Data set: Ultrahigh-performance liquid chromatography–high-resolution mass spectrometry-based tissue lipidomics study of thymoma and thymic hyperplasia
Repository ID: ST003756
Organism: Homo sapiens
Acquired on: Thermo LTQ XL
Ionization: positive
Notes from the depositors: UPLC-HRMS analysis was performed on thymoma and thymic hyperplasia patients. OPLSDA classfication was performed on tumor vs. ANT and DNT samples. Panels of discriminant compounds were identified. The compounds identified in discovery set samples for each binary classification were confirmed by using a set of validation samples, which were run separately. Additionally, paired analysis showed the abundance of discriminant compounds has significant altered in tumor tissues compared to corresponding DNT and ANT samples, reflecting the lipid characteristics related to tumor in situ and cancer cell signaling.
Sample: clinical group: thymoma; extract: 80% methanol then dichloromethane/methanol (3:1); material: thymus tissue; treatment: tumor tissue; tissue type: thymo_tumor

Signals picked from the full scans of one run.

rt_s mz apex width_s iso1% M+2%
447 429.481 1.8e4 11 - -
447 251.144 1.3e4 10 - -
447 315.539 9.7e3 9 - -
447 195.362 9.4e3 8 - -
447 691.550 9.4e3 12 - -
448 198.182 4.2e4 21 - -
448 794.558 3.8e4 6 - -
448 768.683 3.1e4 10 44 -
448 795.658 2.5e4 8 - -
448 832.560 2.1e4 14 48 -
448 768.708 1.8e4 8 - -
448 794.426 1.7e4 4 - -
448 794.468 1.6e4 16 - -
448 768.419 1.5e4 8 87 -
448 184.170 1.5e4 45 - -
448 795.505 1.2e4 11 - -
448 743.600 1.1e4 9 - -
449 768.546 4.8e4 16 - -
449 769.638 3.4e4 14 - -
449 198.654 3.0e4 15 - -
449 618.452 1.1e4 9 - -
449 878.557 1.1e4 10 - -
449 816.585 7.5e4 12 - -
449 768.655 4.4e4 14 47 -
449 200.056 3.5e4 9 - -
449 769.525 2.1e4 13 - -
449 785.548 1.6e4 10 - -
449 198.905 1.5e4 14 - -
449 910.573 1.4e4 12 - -
449 966.329 1.4e4 9 - -
449 524.633 8.5e3 8 - -
450 768.700 2.1e4 13 - -
450 768.489 2.0e4 12 53 -
450 200.050 1.2e4 17 - -
450 794.355 9.4e3 9 - -
450 839.623 9.1e3 8 - -
451 795.634 7.3e4 12 33 -
451 794.535 5.3e4 12 49 -
451 808.604 2.6e4 7 - -
451 794.501 2.6e4 12 - -
451 795.715 1.3e4 12 - -
451 794.317 1.2e4 9 84 -
451 768.425 9.7e3 4 - -
452 817.589 3.4e4 13 - -
452 795.561 2.3e4 6 - -
452 795.666 2.2e4 12 - -
452 758.541 2.0e4 27 - -
452 338.332 1.1e4 36 - -
453 794.652 8.3e4 10 - -
453 784.564 4.0e4 17 - -
453 795.682 2.0e4 9 - -
453 814.559 1.5e4 8 - -
453 718.601 1.5e4 29 - -
453 790.549 1.3e4 13 - -
453 785.631 1.3e4 18 - -
454 794.698 2.7e4 15 - -
454 794.510 2.6e4 10 - -
454 758.506 9.8e3 7 - -
455 795.578 3.7e4 9 - -
455 797.632 2.2e4 5 - -
455 429.487 1.6e4 20 - -
455 794.476 1.3e4 14 - -
456 522.524 4.6e4 10 35 -
456 151.035 1.0e4 24 - -
457 812.625 2.9e4 6 - -
457 775.594 1.8e4 12 - -
457 703.594 1.2e4 10 - -
457 810.674 9.2e3 6 - -
458 724.449 1.3e4 11 - -
458 834.662 8.6e3 7 - -
459 724.500 5.1e4 12 46 -
459 836.634 3.4e4 4 - -
459 724.485 2.5e4 7 - -
459 810.550 2.2e4 13 - -
459 114.066 1.0e4 32 - -
460 810.645 3.4e4 4 - -
460 612.187 1.9e4 4 - -
460 810.520 1.6e4 4 39 -
460 181.134 1.3e4 12 - -
461 861.618 4.2e4 11 - -
461 202.653 1.2e4 17 - -
461 384.357 9.8e3 15 - -
461 339.345 9.2e3 32 - -
462 796.634 2.3e4 6 - -
462 840.496 1.3e4 14 - -
462 814.611 1.3e4 21 - -
462 856.580 8.9e3 16 - -
463 798.600 9.8e4 20 54 14
463 781.593 4.6e4 16 - -
463 838.636 2.7e4 6 - -
463 724.488 1.6e4 7 - -
463 724.454 1.3e4 7 - -
463 762.543 1.1e4 11 - -
464 724.508 4.8e4 12 - -
464 811.631 3.4e4 14 - -
464 832.582 2.7e4 14 - -
464 811.644 2.3e4 11 - -
464 758.546 2.1e4 6 - -
464 707.518 1.3e4 6 - -
464 772.530 1.3e4 10 - -
464 785.562 1.3e4 8 - -
464 835.576 1.1e4 12 - -
464 618.459 1.0e4 12 - -
464 810.505 9.9e3 10 - -
465 750.578 2.7e4 13 37 -
465 746.510 2.3e4 12 42 -
465 966.339 1.3e4 12 - -
465 810.684 1.3e4 6 - -
465 762.602 1.0e4 14 - -
465 750.481 9.9e3 6 - -
465 189.102 9.4e3 6 - -
465 315.542 9.2e3 12 - -
465 827.666 8.5e3 12 - -
465 225.149 8.4e3 30 - -
466 930.605 1.7e4 12 - -
466 607.375 1.6e4 12 - -
466 1001.790 1.3e4 13 - -
466 674.512 1.3e4 19 - -
466 495.228 1.3e4 8 - -
467 198.185 4.1e4 5 - -
467 768.629 3.2e4 18 - -
467 810.648 3.1e4 11 - -
467 744.563 2.6e4 18 - -
467 724.570 2.4e4 12 - -
467 820.642 2.2e4 8 - -
467 795.649 1.9e4 21 - -
467 274.274 1.8e4 45 - -
467 784.632 1.7e4 7 - -
467 681.457 1.6e4 9 - -
467 702.413 1.6e4 11 - -
467 834.647 1.6e4 6 - -
467 845.622 1.3e4 14 - -
467 836.580 1.3e4 17 - -
467 731.491 9.2e3 13 - -
467 186.150 8.6e3 13 - -
468 608.373 1.2e4 15 - -
468 736.575 1.0e4 9 - -
468 122.125 9.2e3 21 - -
469 1047.795 4.6e4 14 41 -
469 764.574 2.9e4 13 56 -
469 685.435 2.5e4 13 - -
469 1000.786 2.0e4 13 - -
469 659.544 1.5e4 12 42 -
469 931.608 1.2e4 16 - -
469 750.592 1.2e4 8 - -
469 170.122 1.0e4 9 - -
470 754.538 5.3e4 12 46 -
470 680.535 1.5e4 9 - -
470 766.597 1.2e4 11 - -
470 125.107 1.2e4 21 - -
470 104.070 9.5e3 7 - -
470 315.547 9.1e3 5 - -
470 680.544 9.0e3 9 - -
470 794.479 8.9e3 9 - -
470 608.383 8.5e3 9 - -
471 174.160 3.5e4 20 - -
471 701.410 3.2e4 11 - -
471 116.143 1.9e4 4 - -
471 768.644 1.9e4 14 - -
471 250.956 1.7e4 21 - -
471 429.497 1.7e4 13 - -
471 382.331 1.6e4 19 - -
471 551.299 1.6e4 6 - -
471 794.524 1.4e4 8 - -
472 1046.792 6.1e4 14 - -
472 658.541 4.2e4 12 - -
472 794.646 4.1e4 8 65 47
472 806.603 2.3e4 13 61 -
472 125.986 2.0e4 13 - -
472 273.494 1.5e4 18 - -
472 768.670 1.3e4 7 - -
472 770.640 1.3e4 14 - -
472 745.569 1.3e4 7 - -
472 851.546 1.2e4 10 - -
472 122.096 1.1e4 26 - -
472 730.538 8.7e3 10 - -
472 495.219 8.6e3 15 - -
472 788.597 8.5e3 10 - -
473 103.111 3.0e4 13 - -
473 189.102 2.0e4 21 - -
473 784.564 1.7e4 11 - -
473 686.439 1.6e4 7 - -
473 966.368 1.4e4 9 - -
473 680.443 1.3e4 7 - -
473 384.357 1.1e4 12 - -
473 781.556 1.0e4 11 - -
473 794.711 1.0e4 10 - -
473 858.599 9.4e3 12 - -
473 768.498 9.0e3 9 - -
473 768.657 1.7e4 9 - -
473 103.122 1.0e4 11 - -
473 795.539 1.0e4 6 - -
473 214.090 9.5e3 13 - -
474 187.126 1.0e4 15 - -
474 758.609 9.6e3 4 - -
474 784.623 9.2e3 9 - -
474 223.149 8.7e3 12 - -
475 167.013 5.4e4 53 - -
475 767.686 1.3e4 11 - -
475 854.574 1.0e4 7 - -
